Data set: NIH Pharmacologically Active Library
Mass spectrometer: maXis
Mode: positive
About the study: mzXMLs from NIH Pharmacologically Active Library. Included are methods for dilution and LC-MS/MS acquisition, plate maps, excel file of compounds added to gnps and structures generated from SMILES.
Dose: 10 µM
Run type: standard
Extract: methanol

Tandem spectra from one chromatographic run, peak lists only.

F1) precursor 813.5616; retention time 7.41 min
masses = [117.092,213.060,313.223,367.147,381.287,451.261,507.449,554.196,754.304,811.016]
heights = [84,84,93,100,73,80,88,77,77,86]

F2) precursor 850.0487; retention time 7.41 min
masses = [87.916,252.108,293.096,359.948,372.098,451.980,685.447,807.984,808.997,846.630]
heights = [35,32,34,29,29,28,41,100,64,27]

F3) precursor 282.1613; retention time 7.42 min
masses = [107.050,120.056,121.065,135.081,135.115,163.112,183.071,223.098,224.111,226.098]
heights = [26,38,24,33,26,34,47,24,24,100]

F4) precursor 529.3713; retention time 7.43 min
masses = [129.051,158.969,204.036,244.842,327.176,334.256,371.756,474.215,527.421,529.375]
heights = [37,29,34,31,30,32,30,33,42,100]

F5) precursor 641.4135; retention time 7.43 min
masses = [125.000,128.056,184.026,219.171,228.212,252.272,381.287,527.308,567.323,639.416]
heights = [48,48,51,58,56,62,59,54,55,100]

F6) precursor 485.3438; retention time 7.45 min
masses = [213.171,217.114,230.168,231.120,289.885,369.683,385.223,445.235,466.446,485.346]
heights = [20,27,21,22,21,21,22,21,26,100]

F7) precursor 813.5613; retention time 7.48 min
masses = [147.093,150.127,154.099,205.086,251.764,301.144,339.289,385.243,395.743,766.097]
heights = [53,77,59,51,52,49,100,51,47,48]

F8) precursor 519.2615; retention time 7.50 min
masses = [251.036,252.889,363.160,377.175,381.319,463.446,506.593,517.369,517.450,519.260]
heights = [5,5,6,5,5,5,5,5,5,100]

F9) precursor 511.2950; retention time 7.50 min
masses = [250.925,275.117,276.125,315.224,324.174,402.786,450.306,461.277,509.366,511.295]
heights = [13,26,22,13,13,13,13,13,19,100]

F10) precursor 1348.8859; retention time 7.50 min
masses = [685.432,686.437,687.439,688.451]
heights = [100,43,16,4]

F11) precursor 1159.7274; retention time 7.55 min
masses = [495.259,495.349,496.272,497.277,497.531,498.281,519.271,685.432,686.437,687.437]
heights = [16,5,9,30,7,11,6,100,55,16]

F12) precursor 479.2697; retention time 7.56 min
masses = [84.108,182.186,251.047,252.053,253.049,307.116,308.111,363.169,364.177,479.268]
heights = [3,3,17,11,5,6,6,7,5,100]

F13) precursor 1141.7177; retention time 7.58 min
masses = [479.267,480.269,551.325,607.386,608.389,663.454,664.453,685.434,686.435,687.440]
heights = [100,32,11,10,13,21,13,67,29,13]

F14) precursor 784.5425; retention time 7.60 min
masses = [122.097,123.098,124.090,383.149,495.259,607.392,608.397,664.461,685.442,686.425]
heights = [100,16,29,13,20,14,18,17,17,13]

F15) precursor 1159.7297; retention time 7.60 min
masses = [441.221,442.210,497.276,497.404,499.274,499.366,501.421,685.435,686.434,687.441]
heights = [5,6,30,6,5,7,6,100,58,20]

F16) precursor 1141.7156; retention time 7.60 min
masses = [440.203,495.270,551.323,607.388,608.381,610.405,663.453,664.458,685.431,686.444]
heights = [40,81,96,42,66,39,67,100,44,65]

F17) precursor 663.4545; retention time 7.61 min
masses = [327.078,383.141,384.144,439.203,440.206,495.265,496.270,551.327,552.331,607.390]
heights = [25,55,18,78,23,100,40,72,17,22]

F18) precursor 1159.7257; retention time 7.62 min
masses = [441.218,494.337,495.265,496.271,497.279,497.331,520.265,685.430,686.437,687.438]
heights = [16,9,14,10,30,8,8,100,48,13]

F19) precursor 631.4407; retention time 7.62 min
masses = [117.092,192.083,223.022,223.061,288.832,502.302,520.176,629.438,629.648,631.434]
heights = [30,41,28,35,28,26,26,30,28,100]

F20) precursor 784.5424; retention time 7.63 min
masses = [107.074,122.097,123.098,124.087,383.140,439.201,495.265,607.381,608.370,685.447]
heights = [17,100,23,28,11,10,10,11,7,10]

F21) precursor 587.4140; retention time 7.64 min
masses = [135.120,207.109,277.148,391.219,423.169,518.964,519.257,533.354,563.323,587.410]
heights = [13,12,13,12,15,12,29,12,12,100]

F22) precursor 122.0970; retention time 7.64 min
masses = [103.962,106.068,107.071,120.081,122.098]
heights = [46,100,58,39,93]

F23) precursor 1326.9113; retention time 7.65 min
masses = [439.199,495.263,496.267,551.326,552.332,607.389,608.393,663.452,664.453,665.464]
heights = [20,99,21,85,30,100,50,96,59,19]

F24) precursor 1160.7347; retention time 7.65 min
masses = [369.203,441.199,497.272,497.324,498.290,498.323,499.386,685.434,686.437,687.448]
heights = [10,9,20,14,12,10,8,100,41,18]

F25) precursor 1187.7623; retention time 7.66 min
masses = [275.114,523.380,524.371,525.307,525.356,526.300,527.423,529.438,685.433,686.439]
heights = [17,25,18,48,25,18,20,26,100,46]

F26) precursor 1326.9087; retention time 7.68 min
masses = [439.204,495.266,496.265,551.327,552.329,607.388,608.392,609.396,663.450,664.453]
heights = [37,66,19,83,41,57,31,13,100,62]

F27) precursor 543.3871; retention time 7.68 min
masses = [134.101,151.849,209.050,326.827,339.014,367.337,478.821,491.441,541.548,543.385]
heights = [14,19,13,14,16,13,15,15,14,100]

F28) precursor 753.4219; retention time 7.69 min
masses = [94.064,420.072,425.272,551.329,647.421,685.436,686.441,691.909,692.901,726.823]
heights = [31,15,16,21,28,100,79,17,16,19]

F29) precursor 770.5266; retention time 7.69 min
masses = [108.080,109.077,392.077,495.265,551.315,607.379,685.442,686.445,687.435,727.356]
heights = [100,26,17,23,21,22,48,23,22,24]

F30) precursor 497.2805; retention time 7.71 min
masses = [198.129,205.192,289.126,441.223,442.234,494.468,494.579,495.371,495.420,497.273]
heights = [36,37,33,47,35,33,34,33,56,100]

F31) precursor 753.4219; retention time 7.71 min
masses = [94.066,459.253,647.408,681.338,685.435,686.435,687.441,692.915,693.428,720.394]
heights = [39,15,17,17,100,62,40,24,16,18]

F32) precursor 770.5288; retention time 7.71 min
masses = [63.886,108.081,109.076,111.096,121.093,438.269,551.338,652.307,685.435,686.446]
heights = [17,100,47,14,16,16,17,14,25,32]

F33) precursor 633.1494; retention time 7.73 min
masses = [226.037,227.032,268.995,284.052,297.093,356.079,357.070,606.370,631.426,633.149]
heights = [47,28,28,29,31,33,32,37,65,100]

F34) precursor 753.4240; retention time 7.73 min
masses = [94.064,554.374,647.422,663.468,685.435,686.436,692.387,705.340,750.536,751.072]
heights = [19,11,14,16,100,47,11,15,15,12]

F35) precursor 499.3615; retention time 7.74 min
masses = [133.105,145.054,241.144,254.040,371.170,379.115,409.734,441.212,497.371,499.361]
heights = [30,33,30,27,25,27,30,26,28,100]

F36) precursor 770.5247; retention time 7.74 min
masses = [53.956,102.141,108.081,109.078,197.008,375.218,551.322,685.443,686.438,727.358]
heights = [18,19,100,19,21,19,23,48,68,18]

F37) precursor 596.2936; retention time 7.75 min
masses = [157.088,267.007,273.759,296.167,377.724,429.275,497.282,498.284,524.232,596.287]
heights = [9,8,8,8,8,9,11,11,9,100]

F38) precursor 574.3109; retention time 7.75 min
masses = [101.018,116.017,242.987,291.106,347.180,445.197,446.187,535.309,543.161,543.269]
heights = [52,92,100,60,58,64,51,46,48,46]

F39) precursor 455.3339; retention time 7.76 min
masses = [103.055,121.099,161.132,190.088,196.014,210.133,321.153,402.207,435.267,455.334]
heights = [26,25,20,19,20,23,25,19,20,100]

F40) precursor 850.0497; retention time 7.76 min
masses = [157.070,185.114,187.019,187.122,188.141,190.126,685.367,685.427,686.441,807.990]
heights = [21,59,21,29,22,68,21,100,60,35]

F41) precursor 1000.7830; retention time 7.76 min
masses = [439.198,495.261,551.328,552.349,607.390,608.401,663.446,665.465,685.430,686.429]
heights = [65,100,68,33,52,34,58,47,60,43]

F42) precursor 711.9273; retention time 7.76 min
masses = [368.257,383.140,386.951,550.160,552.314,647.414,648.302,648.416,687.484,708.465]
heights = [32,30,32,30,33,100,32,60,30,30]

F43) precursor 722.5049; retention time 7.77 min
masses = [383.138,439.202,440.212,495.263,496.270,551.324,552.331,607.388,685.436,686.432]
heights = [7,12,10,22,8,17,11,12,100,30]

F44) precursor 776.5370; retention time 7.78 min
masses = [383.147,439.203,440.204,495.262,496.270,551.326,552.321,607.388,608.396,664.451]
heights = [26,53,38,100,56,74,22,31,32,31]

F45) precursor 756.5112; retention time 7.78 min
masses = [94.067,131.880,149.053,221.082,281.056,325.005,664.446,685.434,686.436,687.438]
heights = [100,22,19,29,31,22,21,32,33,28]

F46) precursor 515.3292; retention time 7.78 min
masses = [119.088,132.104,197.039,291.076,347.149,348.138,402.826,403.198,404.196,513.267]
heights = [35,31,67,73,61,33,32,100,31,41]

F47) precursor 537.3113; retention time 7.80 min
masses = [136.116,149.126,224.046,282.274,283.278,286.042,290.804,299.189,495.372,537.310]
heights = [15,13,11,22,12,14,12,13,13,100]

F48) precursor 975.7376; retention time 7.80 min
masses = [147.117,314.257,316.262,317.258,495.254,607.385,608.392,663.451,675.458,975.733]
heights = [16,11,32,20,16,16,13,29,14,100]

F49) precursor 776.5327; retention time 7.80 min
masses = [383.140,439.198,440.210,495.266,496.268,551.329,552.334,607.386,608.393,663.457]
heights = [50,72,20,100,21,62,31,45,25,25]

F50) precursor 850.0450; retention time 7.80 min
masses = [185.105,186.100,186.125,189.139,190.124,495.263,675.981,685.434,808.001,808.999]
heights = [91,81,44,36,59,41,59,70,100,48]

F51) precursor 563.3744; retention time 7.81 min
masses = [151.082,215.145,270.096,358.130,375.037,495.254,543.569,560.714,561.379,563.376]
heights = [31,24,22,30,22,29,21,31,39,100]

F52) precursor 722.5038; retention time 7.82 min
masses = [439.200,495.263,551.326,607.388,608.395,685.434,686.436]
heights = [6,14,9,9,4,100,19]

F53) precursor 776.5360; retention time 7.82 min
masses = [108.081,114.094,383.139,495.263,496.251,551.334,552.320,553.341,607.393,663.449]
heights = [45,44,40,100,54,41,39,32,66,54]

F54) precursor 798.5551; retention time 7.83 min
masses = [130.169,136.113,137.116,439.216,495.262,607.394,685.437,686.432,795.234,795.588]
heights = [13,100,56,15,16,18,24,18,12,13]

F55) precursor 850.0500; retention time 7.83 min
masses = [185.111,186.128,187.099,189.133,190.133,607.381,685.427,686.427,807.996,847.575]
heights = [89,58,64,40,53,34,85,80,100,33]

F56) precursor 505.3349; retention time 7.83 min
masses = [120.087,123.123,166.872,192.063,241.116,249.084,291.201,419.692,503.414,505.335]
heights = [32,36,30,38,36,38,30,33,31,100]

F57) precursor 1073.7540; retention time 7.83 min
masses = [162.043,410.319,411.168,411.307,412.309,413.276,416.307,685.443,686.450,687.431]
heights = [18,31,24,100,26,43,21,62,56,20]

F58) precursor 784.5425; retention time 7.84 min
masses = [107.074,122.097,123.095,124.088,383.143,439.204,495.267,552.329,607.388]
heights = [7,100,8,20,5,6,13,5,10]

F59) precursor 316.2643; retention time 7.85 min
masses = [60.988,123.081,210.035,218.195,245.177,286.212,300.230,301.238,302.278,316.263]
heights = [12,12,18,12,16,13,100,20,13,96]

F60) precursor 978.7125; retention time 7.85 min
masses = [316.263,317.267,685.430,975.736,976.734]
heights = [100,29,4,7,14]
